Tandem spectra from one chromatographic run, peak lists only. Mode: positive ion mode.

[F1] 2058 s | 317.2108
317.2079:100%
299.0580:11%
224.9147:10%
284.1959:10%
223.9493:10%
126.0411:9%
273.1007:9%
232.9828:9%
119.0859:8%
205.9240:8%
106.9038:8%
117.0673:8%
152.0725:8%
227.0105:8%
235.1646:8%
185.1987:7%
279.1156:7%
302.2272:7%
202.8927:6%
230.9260:6%
216.1048:6%
242.1454:6%
121.1042:6%
275.0797:6%
283.1976:6%
265.1493:5%
200.0667:4%
218.1152:4%
315.0997:4%

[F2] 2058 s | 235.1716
235.1700:100%
209.9305:31%
180.9574:25%
221.1455:24%
200.9370:22%
227.0884:21%
155.1266:20%
207.2104:20%
147.0787:20%
185.0525:19%
230.9169:19%
215.9207:18%
160.9169:17%
179.1080:16%
191.9335:16%
150.1337:15%
202.0098:15%
105.1242:14%
187.1091:14%
124.0528:14%
218.9503:14%
151.9008:12%
232.9615:12%
101.0153:10%
233.0344:7%

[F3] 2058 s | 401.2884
401.2880:100%
276.8904:28%
357.1650:26%
273.1730:26%
384.3030:26%
349.3209:25%
368.3648:24%
386.8494:24%
242.0464:23%
308.9480:23%
352.2936:23%
382.6827:22%
206.1238:22%
234.0557:22%
312.2112:22%
380.8097:22%
356.8214:21%
149.0511:21%
320.8559:21%
353.8371:21%
214.9135:20%
315.9334:20%
359.2451:20%
299.1818:19%
301.2115:19%
282.7025:19%
283.2813:19%
335.0063:18%
399.3029:18%
339.2095:18%
387.1898:18%
269.2588:17%
352.9995:16%
184.0730:16%
382.8968:15%
387.2525:14%

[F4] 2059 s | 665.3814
371.1598:100%
205.1438:31%
372.1669:28%
299.1680:24%
341.1942:24%
168.1286:23%
217.7805:23%
223.1493:22%
333.1800:22%
209.1273:21%
293.7095:21%
357.1709:21%
627.7753:21%
339.1876:20%
501.3370:20%
371.0686:19%
241.0695:19%
525.6143:19%
663.4407:19%
261.1228:18%
335.0172:18%
165.1043:17%
192.1348:17%
229.0829:17%
250.8007:17%
185.0769:17%
318.2072:17%
618.8026:16%
167.1809:16%
309.0179:16%
495.4227:16%
663.6303:15%
380.1618:15%
665.3787:15%
391.1606:14%
421.2073:14%

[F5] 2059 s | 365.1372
365.1345:100%
363.1954:37%
245.0759:25%
195.0460:23%
345.1440:23%
334.2787:22%
105.0468:21%
226.9536:21%
243.0996:21%
300.8906:21%
270.1179:19%
302.8915:18%
335.7604:18%
341.2677:18%
335.2248:17%
192.8854:17%
363.1650:16%
269.1414:16%
316.9914:15%
323.2366:15%
149.1337:14%
326.2222:14%
334.2205:14%
349.2168:14%
348.9530:13%
325.3463:13%
201.0921:12%
301.8885:12%
185.0282:11%
107.0808:9%
344.1249:7%
253.9700:6%
197.0874:5%
349.1871:5%
216.1516:2%

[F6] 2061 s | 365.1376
365.1344:100%
295.1942:21%
325.0557:18%
316.9985:18%
317.1897:17%
280.0401:16%
109.0990:15%
227.1154:14%
345.2031:14%
162.1378:14%
157.0150:13%
254.9757:13%
301.8885:13%
269.1152:12%
329.2034:12%
158.9625:11%
133.0997:11%
363.2051:11%
323.1115:8%
327.2072:8%
312.7316:5%
341.6683:5%
318.0653:4%
287.7882:3%

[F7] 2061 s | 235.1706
235.1679:100%
212.1484:49%
135.1035:48%
200.0948:46%
180.1049:45%
135.0780:42%
217.1909:42%
157.0599:41%
206.9299:39%
220.2146:37%
149.1434:36%
100.9733:36%
157.1097:36%
145.1122:35%
230.9290:35%
167.1037:32%
201.9250:32%
203.1364:31%
168.9290:31%
185.0201:30%
163.0788:29%
219.2123:29%
197.9875:26%
174.1046:25%
182.1285:18%
221.7788:14%
142.1588:5%

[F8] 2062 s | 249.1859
212.1401:100%
203.1376:74%
199.1001:64%
187.1200:56%
221.1476:47%
119.0837:45%
219.0444:45%
216.1370:41%
249.1858:41%
129.0737:40%
193.1260:40%
116.9640:30%
229.0378:30%
230.9260:30%
169.0402:25%
247.1071:24%
185.1418:15%
203.2215:14%

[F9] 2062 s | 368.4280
239.0080:100%
142.0759:87%
149.1337:84%
218.2269:79%
346.0276:78%
161.1315:76%
213.8012:76%
124.1237:71%
339.8362:71%
252.9820:69%
362.1764:69%
239.7835:66%
332.9345:66%
93.0833:65%
309.2277:65%
327.1980:63%
330.2074:63%
140.9213:62%
333.1668:62%
187.0329:60%
250.1051:60%
346.2238:59%
136.9383:57%
259.0796:57%
358.8343:57%
282.2746:56%
123.0778:54%
154.9458:54%
330.1460:54%
284.8938:53%
141.0039:51%
149.0342:51%
314.9832:51%
342.3120:51%
355.1703:51%
366.2569:51%

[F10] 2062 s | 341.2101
339.1891:100%
341.2127:70%
314.1542:31%
301.2115:30%
256.1808:28%
210.1294:27%
312.9040:27%
198.1331:27%
208.9921:26%
251.1316:26%
333.1632:26%
339.2498:26%
171.0034:23%
222.0366:23%
301.1287:22%
169.1023:19%
213.0805:18%
294.8628:18%
305.6705:17%
311.7511:8%

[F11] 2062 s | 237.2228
235.1731:100%
198.0407:62%
209.1043:62%
104.0340:61%
123.1175:60%
95.0975:55%
203.1336:55%
107.0808:52%
149.0633:49%
205.9040:48%
163.0737:44%
222.1166:43%
219.2094:40%
109.1011:39%
213.0776:37%
223.1345:25%
213.1735:9%

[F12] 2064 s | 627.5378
457.2820:100%
625.3751:99%
389.2002:79%
357.1426:78%
570.3674:78%
330.2074:70%
615.4971:66%
184.0744:65%
209.1331:65%
396.2595:65%
370.2301:60%
264.1851:57%
333.1632:55%
524.7255:53%
601.0928:53%
191.1298:52%
321.3192:52%
175.1349:51%
351.1776:51%
443.3123:51%
443.3709:51%
467.2886:49%
562.7596:47%
375.2026:44%
505.3308:44%
607.4705:43%
357.2086:42%
470.2082:42%
625.4649:42%
284.2664:40%
352.1854:40%
358.6535:39%
559.3347:39%
582.5588:39%
179.1373:36%
355.1815:36%

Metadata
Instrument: maXis
Dose: 2 mg per 100 uL
Run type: medium control
Material: plant feed
Title: Autism MIA mouse model 20140808
